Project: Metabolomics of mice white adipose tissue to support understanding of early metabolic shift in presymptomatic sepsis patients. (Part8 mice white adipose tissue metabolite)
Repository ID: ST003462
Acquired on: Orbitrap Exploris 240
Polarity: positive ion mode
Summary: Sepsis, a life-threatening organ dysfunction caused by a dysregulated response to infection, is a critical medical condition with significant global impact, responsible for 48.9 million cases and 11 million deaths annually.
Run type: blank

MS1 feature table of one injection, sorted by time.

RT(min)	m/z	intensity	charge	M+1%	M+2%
11.37	152.969	6.1e4	-	-	-
11.38	790.588	1.6e5	1	68	-
11.38	404.312	1.1e5	-	-	-
11.38	434.852	8.7e4	-	-	-
11.38	365.303	6.0e4	-	-	-
11.38	202.144	5.8e4	-	-	-
11.39	197.154	9.1e4	-	-	-
11.39	144.066	9.0e4	-	-	-
11.39	564.359	8.1e4	-	-	-
11.39	556.442	7.6e4	-	-	-
11.39	532.710	7.1e4	-	-	-
11.39	111.080	6.2e4	-	-	-
11.39	331.889	6.1e4	-	-	-
11.39	225.185	5.5e4	-	-	-
11.40	746.563	2.9e5	1	40	-
11.40	631.393	8.5e4	-	-	-
11.40	543.842	8.2e4	-	-	-
11.40	573.359	7.9e4	-	-	-
11.40	297.242	7.2e4	-	-	-
11.40	174.962	7.1e4	-	-	-
11.40	315.134	5.8e4	-	-	-
11.40	184.133	5.2e4	-	-	-
11.41	479.371	9.8e4	-	-	-
11.41	136.990	8.2e4	-	-	-
11.41	103.075	6.5e4	-	-	-
11.41	653.406	5.7e4	-	-	-
11.42	87.083	3.2e5	-	-	-
11.42	289.274	2.1e5	-	-	-
11.42	257.190	7.7e4	-	-	-
11.45	177.956	6.7e4	-	-	-
11.46	702.536	4.1e5	1	42	-
11.46	213.160	8.2e4	-	-	-
11.46	199.126	7.8e4	-	-	-
11.46	189.112	7.6e4	-	-	-
11.46	448.351	7.4e4	-	-	-
11.46	206.988	6.1e4	-	-	-
11.46	517.778	5.9e4	-	-	-
11.46	67.054	5.5e4	-	-	-
11.47	315.253	8.4e4	-	-	-
11.47	70.073	7.2e4	-	-	-
11.47	244.227	6.8e4	-	-	-
11.47	148.973	6.1e4	-	-	-
11.48	200.128	1.1e5	-	-	-
11.48	313.310	8.6e4	-	-	-
11.48	325.199	8.6e4	-	-	-
11.48	600.698	7.3e4	-	-	-
11.49	193.970	6.9e4	-	-	-
11.49	131.070	6.6e4	-	-	-
11.49	181.987	6.6e4	-	-	-
11.50	549.455	8.2e4	-	-	-
11.50	492.363	7.7e4	-	-	-
11.50	257.247	6.8e4	-	-	-
11.50	297.242	6.5e4	-	-	-
11.50	153.127	6.1e4	-	-	-
11.50	172.170	5.5e4	-	-	-
11.51	129.048	6.5e4	-	-	-
11.51	330.008	6.2e4	-	-	-
11.51	521.829	6.1e4	-	-	-
11.51	569.382	6.1e4	-	-	-
11.52	84.044	8.5e4	-	-	-
11.53	551.345	1.0e5	-	-	-
11.53	595.372	8.1e4	-	-	-
11.53	86.060	8.1e4	-	-	-
11.53	85.101	7.3e4	-	-	-
11.53	190.988	6.7e4	-	-	-
11.53	639.398	6.4e4	-	-	-
11.53	88.022	6.4e4	-	-	-
11.54	513.415	1.8e5	-	-	-
11.54	446.802	6.5e4	-	-	-
11.54	287.269	6.5e4	-	-	-
11.54	481.890	5.8e4	-	-	-
11.55	548.452	2.2e5	-	-	-
11.55	470.351	9.0e4	-	-	-
11.55	237.185	7.2e4	-	-	-
11.55	89.964	6.5e4	-	-	-
11.55	193.159	6.0e4	-	-	-
11.55	114.066	5.5e4	-	-	-
11.57	336.326	7.1e4	-	-	-
11.58	503.799	7.8e4	-	-	-
11.58	183.174	6.5e4	-	-	-
11.58	300.290	6.3e4	-	-	-
11.58	163.075	6.1e4	-	-	-
11.58	148.097	6.1e4	-	-	-
11.58	155.047	5.5e4	-	-	-
11.59	483.408	2.2e5	-	-	-
11.59	365.303	7.0e4	-	-	-
11.59	150.112	6.9e4	-	-	-
11.59	359.243	6.7e4	-	-	-
11.60	448.337	7.1e4	-	-	-
11.60	253.946	6.8e4	-	-	-
11.61	440.869	6.6e4	-	-	-
11.62	426.324	1.3e5	-	-	-
11.62	187.133	7.2e4	-	-	-
11.62	139.075	7.0e4	-	-	-
11.62	579.362	6.6e4	-	-	-
11.63	371.363	2.8e5	1	25	-
11.63	97.101	6.6e4	-	-	-
11.64	255.232	4.5e5	1	14	-
11.64	237.221	1.5e5	-	-	-
11.64	277.214	1.5e5	-	-	-
